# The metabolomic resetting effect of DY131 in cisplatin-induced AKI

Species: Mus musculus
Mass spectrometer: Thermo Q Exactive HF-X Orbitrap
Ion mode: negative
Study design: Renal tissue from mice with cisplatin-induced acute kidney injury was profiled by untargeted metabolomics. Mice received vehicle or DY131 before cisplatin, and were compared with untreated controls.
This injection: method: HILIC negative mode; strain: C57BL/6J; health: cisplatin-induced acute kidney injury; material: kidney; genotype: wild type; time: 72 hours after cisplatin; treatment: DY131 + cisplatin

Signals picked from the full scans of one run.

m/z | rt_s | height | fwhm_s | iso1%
725.535 | 31 | 1.1e6 | 4 | -
795.628 | 31 | 7.7e5 | 4 | 44
149.008 | 31 | 5.6e5 | 3 | -
116.906 | 32 | 3.2e7 | 4 | -
118.903 | 32 | 3.1e7 | 4 | -
120.900 | 32 | 1.1e7 | 4 | -
574.451 | 32 | 1.8e6 | 3 | -
122.897 | 32 | 1.2e6 | 4 | -
699.518 | 32 | 1.2e6 | 4 | 51
675.521 | 32 | 1.1e6 | 4 | 48
162.893 | 32 | 1.0e6 | 3 | -
160.896 | 32 | 9.1e5 | 3 | -
677.534 | 32 | 8.8e5 | 4 | -
651.519 | 32 | 6.6e5 | 4 | 42
279.995 | 32 | 3.3e5 | 5 | -
192.980 | 32 | 2.8e5 | 5 | -
300.987 | 33 | 5.1e5 | 4 | -
762.507 | 33 | 4.5e5 | 7 | 41
309.221 | 34 | 9.6e5 | 5 | -
285.222 | 34 | 3.4e5 | 3 | -
82.953 | 34 | 3.2e5 | 5 | -
406.263 | 35 | 1.0e7 | 3 | -
433.282 | 35 | 4.6e6 | 4 | -
430.263 | 35 | 1.7e6 | 4 | -
208.975 | 35 | 3.3e5 | 3 | -
865.501 | 36 | 1.2e8 | 4 | 53
434.235 | 36 | 1.9e7 | 3 | 28
388.252 | 36 | 1.4e7 | 4 | -
410.236 | 36 | 4.4e6 | 3 | -
153.980 | 36 | 2.4e6 | 4 | -
458.293 | 36 | 1.0e6 | 4 | -
226.927 | 36 | 5.1e5 | 7 | -
817.502 | 37 | 5.1e7 | 3 | 55
819.516 | 37 | 2.9e7 | 3 | 44
386.237 | 37 | 1.5e7 | 4 | -
841.500 | 37 | 9.0e6 | 4 | 50
793.500 | 37 | 8.8e6 | 3 | 43
358.205 | 37 | 7.9e6 | 3 | -
360.221 | 37 | 5.8e6 | 4 | -
362.236 | 37 | 5.4e6 | 4 | -
839.486 | 37 | 4.6e6 | 5 | -
795.515 | 37 | 4.3e6 | 3 | 48
791.486 | 37 | 3.9e6 | 3 | 52
384.220 | 37 | 2.6e6 | 3 | -
356.190 | 37 | 2.3e6 | 4 | -
224.930 | 37 | 2.1e6 | 5 | -
222.933 | 37 | 1.9e6 | 5 | -
200.885 | 37 | 7.7e5 | 4 | -
198.888 | 37 | 6.8e5 | 4 | -
279.232 | 38 | 1.9e8 | 4 | 19
255.232 | 38 | 1.5e8 | 4 | 16
281.248 | 38 | 1.5e8 | 4 | 19
327.232 | 38 | 7.3e7 | 4 | 24
303.232 | 38 | 4.8e7 | 4 | 24
283.264 | 38 | 3.9e7 | 4 | 23
253.217 | 38 | 3.0e7 | 4 | 18
769.500 | 38 | 2.3e7 | 4 | 48
771.515 | 38 | 2.0e7 | 4 | 46
301.217 | 38 | 1.2e7 | 3 | -
773.532 | 38 | 1.1e7 | 4 | -
329.248 | 38 | 9.6e6 | 5 | -
251.201 | 38 | 9.4e6 | 4 | -
745.500 | 38 | 9.0e6 | 5 | -
227.201 | 38 | 8.5e6 | 4 | 20
277.217 | 38 | 7.2e6 | 3 | -
305.248 | 38 | 6.3e6 | 5 | -
307.264 | 38 | 5.6e6 | 3 | -
749.526 | 38 | 5.1e6 | 3 | -
249.007 | 38 | 4.0e6 | 4 | -
331.263 | 38 | 3.2e6 | 5 | -
225.185 | 38 | 2.2e6 | 3 | -
223.170 | 38 | 2.2e6 | 3 | -
199.169 | 38 | 2.1e6 | 5 | -
269.248 | 38 | 1.7e6 | 3 | -
241.217 | 38 | 1.6e6 | 6 | -
311.295 | 38 | 9.3e5 | 5 | -
491.151 | 38 | 7.4e5 | 4 | -
197.154 | 38 | 6.8e5 | 4 | -
493.149 | 38 | 6.5e5 | 3 | -
254.981 | 39 | 1.1e8 | 4 | -
175.024 | 39 | 6.1e6 | 5 | -
256.977 | 39 | 4.7e6 | 3 | -
171.138 | 39 | 7.3e5 | 6 | -
850.595 | 40 | 2.8e6 | 4 | 53
864.573 | 40 | 2.7e6 | 4 | -
788.521 | 40 | 7.4e5 | 4 | 43
840.577 | 41 | 1.1e6 | 4 | -
114.935 | 42 | 1.4e6 | 11 | -
112.987 | 42 | 4.2e5 | 4 | -
263.023 | 44 | 3.1e6 | 5 | 11
358.205 | 44 | 1.2e6 | 4 | -
483.115 | 44 | 9.4e5 | 7 | 19
116.933 | 44 | 5.8e5 | 8 | -
399.274 | 44 | 4.1e5 | 4 | -
377.236 | 44 | 2.8e5 | 5 | -
269.248 | 45 | 1.0e6 | 4 | -
273.018 | 45 | 7.4e5 | 6 | -
397.259 | 45 | 5.5e5 | 4 | -
375.221 | 45 | 3.5e5 | 5 | -
451.089 | 45 | 3.0e5 | 8 | -
